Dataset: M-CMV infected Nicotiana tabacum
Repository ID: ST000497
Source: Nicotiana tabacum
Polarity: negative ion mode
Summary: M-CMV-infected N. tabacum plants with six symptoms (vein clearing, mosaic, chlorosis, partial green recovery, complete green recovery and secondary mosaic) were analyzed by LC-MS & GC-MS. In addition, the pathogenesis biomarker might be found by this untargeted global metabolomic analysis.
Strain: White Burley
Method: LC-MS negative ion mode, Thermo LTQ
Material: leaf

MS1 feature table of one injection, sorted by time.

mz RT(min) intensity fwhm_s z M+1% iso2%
470.8 5.52 1.3e3 4 - - -
394.0 5.53 4.2e3 8 - - -
268.6 5.53 3.9e3 2 - - -
674.8 5.53 3.4e3 9 - - -
463.7 5.53 3.1e3 3 - - -
639.8 5.53 3.0e3 9 - - -
664.3 5.53 2.0e3 5 - - -
933.2 5.53 1.5e3 4 - - -
515.3 5.53 1.5e3 4 - - -
549.4 5.53 1.4e3 5 - - -
430.5 5.53 1.0e3 3 - - -
849.7 5.54 5.5e3 4 1 49 29
612.0 5.54 4.4e3 3 - - -
547.5 5.54 3.9e3 3 - - -
778.9 5.54 3.8e3 5 - - -
763.7 5.54 3.7e3 3 - - -
681.3 5.54 3.6e3 3 - - -
400.4 5.54 3.6e3 2 - - -
732.7 5.54 3.3e3 17 - - -
478.5 5.54 3.0e3 2 - - -
715.6 5.54 3.0e3 4 - - -
493.7 5.54 2.6e3 2 - - -
695.2 5.54 2.3e3 4 - - -
641.1 5.54 2.2e3 5 - - -
956.3 5.54 2.1e3 3 - - -
211.2 5.54 2.0e3 4 - - -
529.5 5.54 1.5e3 3 - - -
503.4 5.54 1.1e3 3 - - -
682.8 5.54 4.0e3 4 - - -
945.5 5.54 3.8e3 5 - - -
435.5 5.54 3.1e3 4 - - -
750.6 5.54 2.6e3 7 - - -
729.7 5.54 2.6e3 6 - - -
335.4 5.54 2.3e3 17 - - -
783.5 5.54 1.8e3 4 - - -
120.1 5.54 1.8e3 6 - - -
691.1 5.54 1.8e3 4 - - -
923.8 5.54 1.5e3 6 - - -
527.4 5.54 1.2e3 3 - - -
489.4 5.55 4.2e3 1 - - -
667.0 5.55 3.9e3 4 - - -
772.7 5.55 3.6e3 1 - - -
523.6 5.55 1.9e3 12 - - -
365.5 5.55 1.7e3 4 - - -
455.6 5.55 1.6e3 3 - - -
921.7 5.55 1.3e3 6 - - -
381.4 5.56 5.4e3 2 - - -
699.7 5.56 3.5e3 5 1 53 -
963.4 5.56 2.0e3 12 - - -
879.8 5.56 1.7e3 3 - - -
641.7 5.56 1.7e3 3 - - -
222.3 5.56 9.5e2 4 - - -
889.4 5.57 4.3e3 9 - - -
956.7 5.57 3.9e3 2 - - -
638.5 5.57 3.8e3 5 - - -
862.4 5.57 3.4e3 14 - - -
533.4 5.57 3.0e3 8 - - -
354.7 5.57 2.9e3 3 - - -
712.7 5.57 2.9e3 9 - - -
748.7 5.57 2.6e3 3 - - -
370.5 5.57 2.4e3 3 - - -
907.1 5.57 2.0e3 3 - - -
799.6 5.57 2.0e3 6 - - -
653.9 5.57 1.8e3 3 - - -
598.5 5.57 1.8e3 6 - - -
416.3 5.57 1.6e3 7 - - -
904.5 5.57 1.4e3 10 - - -
901.0 5.57 1.2e3 2 - - -
397.3 5.57 5.5e3 2 - - -
848.5 5.57 4.6e3 5 - - -
766.7 5.57 3.5e3 3 1 53 -
816.6 5.57 2.5e3 6 - - -
597.6 5.57 2.2e3 12 - - -
946.4 5.57 1.8e3 8 - - -
110.9 5.57 1.6e3 7 - - -
557.1 5.58 5.2e3 2 - - -
461.5 5.58 4.9e3 5 - - -
947.5 5.58 3.4e3 3 - - -
942.7 5.58 2.6e3 8 - - -
587.4 5.58 2.6e3 4 - - -
623.6 5.58 1.4e3 6 - - -
193.1 5.58 1.4e3 3 - - -
678.5 5.58 1.3e3 3 - - -
353.4 5.59 4.1e3 5 - - -
509.5 5.59 4.0e3 2 - - -
160.3 5.59 3.8e3 4 - - -
511.4 5.59 3.6e3 5 - - -
797.6 5.59 2.6e3 7 - - -
132.1 5.59 1.9e3 14 - - -
787.7 5.59 1.9e3 12 - - -
756.4 5.59 1.9e3 7 - - -
640.4 5.59 1.3e3 4 - - -
326.5 5.59 5.6e3 3 - - -
807.7 5.59 3.8e3 8 - - -
950.5 5.59 3.7e3 3 - - -
699.5 5.59 2.9e3 3 - - -
949.4 5.59 2.7e3 3 - - -
429.0 5.59 2.7e3 2 - - -
188.2 5.59 2.3e3 9 - - -
625.5 5.59 1.5e3 5 - - -
899.2 5.59 1.3e3 2 - - -
858.1 5.59 1.3e3 3 - - -
423.4 5.60 3.8e3 11 - - -
414.7 5.60 2.6e3 6 - - -
812.9 5.60 1.7e3 7 - - -
811.8 5.60 1.6e3 2 - - -
567.6 5.60 1.4e3 7 - - -
471.5 5.60 1.3e3 4 - - -
723.8 5.60 1.3e3 3 - - -
769.8 5.60 8.6e2 3 - - -
464.5 5.61 3.8e3 15 - - -
639.4 5.61 3.7e3 3 - - -
399.6 5.61 2.7e3 4 - - -
740.9 5.61 2.7e3 4 1 73 -
388.6 5.61 2.6e3 6 - - -
757.7 5.61 2.3e3 2 - - -
738.8 5.61 2.0e3 5 - - -
890.3 5.61 1.5e3 6 - - -
960.7 5.61 1.1e3 2 - - -
695.8 5.62 2.5e3 4 - - -
697.7 5.62 2.2e3 6 - - -
798.5 5.62 1.2e3 6 - - -
498.7 5.62 1.2e3 4 - - -
489.5 5.62 3.7e3 2 - - -
328.6 5.62 3.6e3 3 - - -
739.7 5.62 2.1e3 3 - - -
734.7 5.62 2.0e3 3 - - -
651.7 5.62 1.8e3 2 - - -
756.8 5.62 1.5e3 7 - - -
764.6 5.62 1.5e3 12 - - -
453.5 5.62 1.3e3 5 - - -
735.7 5.63 2.3e3 3 - - -
914.8 5.63 2.2e3 4 - - -
118.1 5.63 1.9e3 11 - - -
931.1 5.63 1.5e3 7 - - -
108.0 5.63 1.4e3 11 - - -
957.8 5.63 1.3e3 2 - - -
683.0 5.64 3.2e3 5 - - -
829.5 5.64 1.9e3 5 - - -
666.2 5.64 1.5e3 4 - - -
615.4 5.64 1.3e3 3 - - -
796.7 5.64 1.3e3 3 - - -
270.4 5.65 4.9e3 3 - - -
389.2 5.65 3.0e3 8 - - -
666.6 5.65 2.5e3 4 - - -
482.9 5.65 2.0e3 5 - - -
773.3 5.65 5.5e3 3 - - -
747.7 5.65 5.4e3 8 - - -
476.6 5.65 4.6e3 3 - - -
380.6 5.65 4.4e3 2 - - -
303.5 5.65 3.9e3 2 - - -
954.1 5.65 3.2e3 3 - - -
853.5 5.65 3.1e3 3 - - -
182.2 5.65 2.7e3 10 - - -
745.3 5.65 2.3e3 4 - - -
955.8 5.65 2.3e3 10 - - -
655.9 5.65 1.9e3 3 - - -
463.7 5.65 1.9e3 4 - - -
801.8 5.65 1.8e3 6 - - -
504.8 5.65 1.7e3 6 - - -
424.5 5.65 1.7e3 6 - - -
170.2 5.65 1.4e3 13 - - -
680.8 5.65 1.3e3 8 - - -
901.3 5.65 1.1e3 3 - - -
727.6 5.66 2.6e3 6 1 61 -
225.1 5.66 2.2e3 6 - - -
857.5 5.66 1.3e3 4 - - -
291.3 5.67 4.6e3 2 - - -
891.4 5.67 3.2e3 6 - - -
758.1 5.67 3.1e3 5 - - -
890.1 5.67 2.9e3 6 - - -
776.6 5.67 2.4e3 6 - - -
657.0 5.67 2.0e3 3 - - -
897.4 5.67 1.8e3 4 - - -
770.8 5.67 1.6e3 9 - - -
694.0 5.67 1.5e3 4 - - -
278.5 5.67 1.2e3 3 - - -
410.3 5.67 1.1e3 3 - - -
410.8 5.67 3.4e3 5 - - -
379.6 5.67 3.4e3 3 - - -
211.2 5.67 2.2e3 6 - - -
923.5 5.67 2.1e3 9 - - -
675.9 5.67 1.3e3 7 - - -
587.7 5.67 9.3e2 3 - - -
938.6 5.68 5.2e3 9 - - -
859.4 5.68 4.7e3 8 1 60 -
855.4 5.68 4.1e3 8 1 70 -
667.5 5.68 4.0e3 13 - - -
677.5 5.68 2.9e3 4 1 48 -
653.0 5.68 2.6e3 3 - - -
706.9 5.68 2.3e3 5 - - -
465.9 5.68 2.1e3 5 - - -
307.5 5.68 2.0e3 7 - - -
783.7 5.68 2.0e3 4 - - -
312.6 5.68 1.8e3 8 - - -
430.6 5.68 1.8e3 3 - - -
627.5 5.68 1.6e3 4 - - -
690.4 5.68 1.5e3 4 - - -
822.7 5.68 1.5e3 3 - - -
209.1 5.68 1.2e3 10 - - -
398.0 5.69 5.5e3 5 - - -
485.6 5.69 2.9e3 4 - - -
890.6 5.69 2.7e3 11 - - -
508.5 5.69 2.7e3 6 - - -
228.4 5.69 2.7e3 8 - - -
439.6 5.69 2.4e3 5 - - -
193.2 5.69 2.2e3 8 - - -
695.4 5.69 1.7e3 2 - - -
549.6 5.69 1.2e3 5 - - -
918.6 5.69 1.1e3 2 - - -
846.8 5.70 5.1e3 14 - - -
777.3 5.70 4.6e3 4 1 52 -
594.2 5.70 3.6e3 2 - - -
399.1 5.70 3.4e3 9 - - -
730.9 5.70 2.5e3 9 - - -
945.7 5.70 2.5e3 8 - - -
591.6 5.70 1.9e3 3 - - -
734.7 5.70 1.2e3 7 - - -
355.5 5.70 3.0e3 6 - - -
420.6 5.70 2.6e3 14 - - -
862.6 5.70 2.6e3 5 - - -
156.2 5.70 2.1e3 9 - - -
970.6 5.70 1.7e3 6 - - -
784.8 5.70 1.3e3 4 - - -
235.2 5.70 1.2e3 8 - - -
849.4 5.71 2.3e3 3 - - -
698.7 5.71 1.5e3 10 - - -
769.7 5.71 1.5e3 7 - - -
392.4 5.72 4.9e3 4 - - -
781.6 5.72 4.4e3 6 - - -
656.8 5.72 3.0e3 8 1 55 -
726.8 5.72 2.2e3 11 - - -
771.7 5.72 2.0e3 6 - - -
787.7 5.72 2.0e3 3 - - -
715.4 5.72 1.9e3 5 - - -
903.8 5.72 1.7e3 3 - - -
819.7 5.72 1.4e3 7 - - -
699.8 5.72 1.2e3 3 - - -
713.6 5.73 3.9e3 4 - - -
264.4 5.73 2.9e3 6 - - -
739.6 5.73 2.5e3 5 - - -
371.5 5.73 1.4e3 6 - - -
823.3 5.73 1.2e3 5 - - -
711.6 5.73 5.2e3 3 - - -
229.1 5.73 4.3e3 3 1 22 -
767.7 5.73 2.8e3 6 - - -
697.0 5.73 2.8e3 3 - - -
946.5 5.73 2.8e3 5 1 56 -
922.6 5.73 2.2e3 4 - - -
778.6 5.73 2.1e3 8 - - -
817.7 5.73 1.6e3 11 - - -
385.4 5.73 1.5e3 3 - - -
944.6 5.73 1.5e3 3 - - -
824.3 5.73 1.2e3 3 - - -
825.7 5.73 1.2e3 6 - - -
496.6 5.73 1.1e3 3 - - -
653.4 5.74 5.1e3 2 1 51 -
721.7 5.74 3.1e3 6 - - -
673.5 5.74 2.6e3 3 - - -
611.6 5.74 2.4e3 9 - - -
795.8 5.74 2.3e3 7 1 80 -
652.6 5.74 1.9e3 4 - - -
917.1 5.74 1.9e3 4 - - -
924.5 5.74 1.9e3 4 - - -
515.2 5.74 1.8e3 4 - - -
516.3 5.74 1.5e3 3 - - -
482.4 5.74 1.1e3 4 - - -
144.4 5.75 5.6e3 4 - - -
415.6 5.75 4.2e3 3 - - -
599.3 5.75 3.7e3 3 1 41 -
806.6 5.75 2.9e3 5 - - -
742.9 5.75 2.8e3 3 - - -
383.7 5.75 2.5e3 4 - - -
328.7 5.75 2.2e3 3 - - -
757.6 5.75 1.6e3 13 - - -
222.2 5.75 1.5e3 18 - - -
738.7 5.75 1.4e3 9 - - -
386.8 5.75 1.4e3 5 - - -
750.5 5.75 1.4e3 5 - - -
658.8 5.75 1.3e3 3 - - -
593.8 5.76 5.1e3 3 - - -
308.5 5.76 4.7e3 3 - - -
160.5 5.76 4.3e3 4 - - -
857.7 5.76 4.3e3 4 1 84 -
233.3 5.76 3.8e3 4 - - -
372.3 5.76 2.2e3 3 - - -
814.6 5.76 1.3e3 9 - - -
904.8 5.76 1.3e3 4 - - -
737.5 5.76 1.1e3 5 - - -
865.4 5.76 1.0e3 4 - - -
986.6 5.76 6.9e2 4 - - -
295.5 5.76 5.2e3 3 - - -
594.4 5.76 5.1e3 4 - - -
941.9 5.76 3.5e3 7 - - -
296.4 5.76 2.1e3 3 - - -
85.0 5.76 1.7e3 32 - - -
954.9 5.76 1.6e3 4 - - -
871.4 5.76 1.2e3 8 - - -
961.7 5.76 1.0e3 3 - - -
315.8 5.77 5.1e3 2 - - -
416.4 5.77 4.3e3 2 - - -
722.6 5.77 4.1e3 2 - - -
114.1 5.77 3.1e3 14 - - -
776.9 5.77 2.9e3 6 - - -
120.1 5.77 2.3e3 8 - - -
823.6 5.77 2.3e3 5 1 60 -
379.5 5.77 2.2e3 3 - - -
98.1 5.77 1.9e3 19 - - -
581.2 5.77 1.7e3 4 - - -
508.7 5.77 1.6e3 5 - - -
535.6 5.77 1.4e3 9 - - -
438.6 5.77 1.3e3 5 - - -
486.5 5.77 1.1e3 3 - - -
980.1 5.77 8.2e2 6 - - -
364.3 5.78 5.2e3 2 1 36 -
723.6 5.78 4.4e3 2 - - -
777.5 5.78 3.4e3 14 - - -
803.7 5.78 2.5e3 4 - - -
108.0 5.78 2.0e3 5 - - -
251.1 5.78 1.8e3 7 - - -
881.0 5.78 1.5e3 5 - - -
497.4 5.78 1.5e3 6 - - -
675.7 5.78 4.8e3 3 - - -
674.8 5.78 3.9e3 4 - - -
804.6 5.78 2.3e3 6 - - -
609.6 5.78 2.1e3 6 - - -
352.7 5.78 1.6e3 5 - - -
725.6 5.78 1.2e3 3 - - -
451.5 5.78 1.2e3 5 - - -
467.6 5.78 1.2e3 4 - - -
207.1 5.78 9.0e2 3 - - -
992.8 5.78 7.7e2 3 - - -
465.4 5.79 1.9e3 5 - - -
850.5 5.79 1.6e3 9 - - -
821.8 5.79 1.6e3 4 - - -
625.1 5.79 1.5e3 4 - - -
662.8 5.80 3.9e3 16 - - -
411.7 5.80 3.5e3 4 - - -
424.7 5.80 2.2e3 2 - - -
250.5 5.80 2.1e3 2 - - -
493.4 5.80 2.0e3 10 - - -
671.7 5.80 1.9e3 3 - - -
849.7 5.80 1.6e3 21 - - -
955.8 5.80 1.8e3 8 - - -
313.4 5.80 1.7e3 3 - - -
893.4 5.80 1.0e3 4 - - -
629.0 5.81 5.2e3 2 - - -
687.2 5.81 2.7e3 2 - - -
523.4 5.81 2.5e3 6 - - -
815.6 5.81 2.5e3 4 1 82 -
654.7 5.81 2.3e3 6 - - -
503.3 5.81 1.4e3 4 - - -
724.5 5.81 1.2e3 3 - - -
768.6 5.81 1.2e3 5 - - -
592.9 5.81 1.0e3 3 - - -
602.6 5.81 1.0e3 2 - - -
681.4 5.82 5.5e3 6 - - -
460.6 5.82 4.3e3 3 - - -
286.5 5.82 3.1e3 4 - - -
381.4 5.82 2.6e3 4 - - -
434.4 5.82 1.7e3 4 - - -
480.6 5.82 1.5e3 6 - - -
982.2 5.82 1.2e3 6 - - -
627.5 5.82 1.1e3 4 - - -
217.1 5.82 8.6e2 5 - - -
805.5 5.83 5.6e3 15 - - -
682.7 5.83 4.4e3 7 - - -
919.3 5.83 4.1e3 4 - - -
395.6 5.83 3.7e3 8 - - -
301.5 5.83 3.6e3 3 - - -
545.6 5.83 2.7e3 7 - - -
848.7 5.83 2.6e3 5 - - -
198.2 5.83 2.5e3 2 - - -
610.6 5.83 2.1e3 4 - - -
905.7 5.83 1.6e3 4 - - -
890.6 5.83 1.6e3 4 - - -
728.7 5.83 1.3e3 6 - - -
992.4 5.83 1.2e3 3 - - -
964.7 5.83 9.7e2 4 - - -
466.4 5.83 7.6e2 4 - - -
415.3 5.83 5.0e3 4 - - -
701.6 5.83 4.6e3 3 - - -
828.2 5.83 3.4e3 5 - - -
733.7 5.83 3.4e3 4 - - -
553.5 5.83 3.1e3 4 1 46 -
801.6 5.83 2.6e3 4 - - -
351.5 5.83 2.6e3 5 - - -
827.5 5.83 2.0e3 5 - - -
573.3 5.83 1.9e3 3 - - -
785.4 5.83 1.8e3 8 - - -
932.8 5.83 1.7e3 3 - - -
524.5 5.83 1.5e3 3 - - -
855.9 5.83 1.2e3 3 - - -
952.4 5.83 1.0e3 3 - - -
673.8 5.84 3.7e3 5 - - -
153.1 5.84 3.7e3 5 - - -
385.2 5.84 3.6e3 5 - - -
426.6 5.84 2.9e3 5 - - -
786.7 5.84 2.9e3 3 1 78 -
389.4 5.84 2.7e3 5 - - -
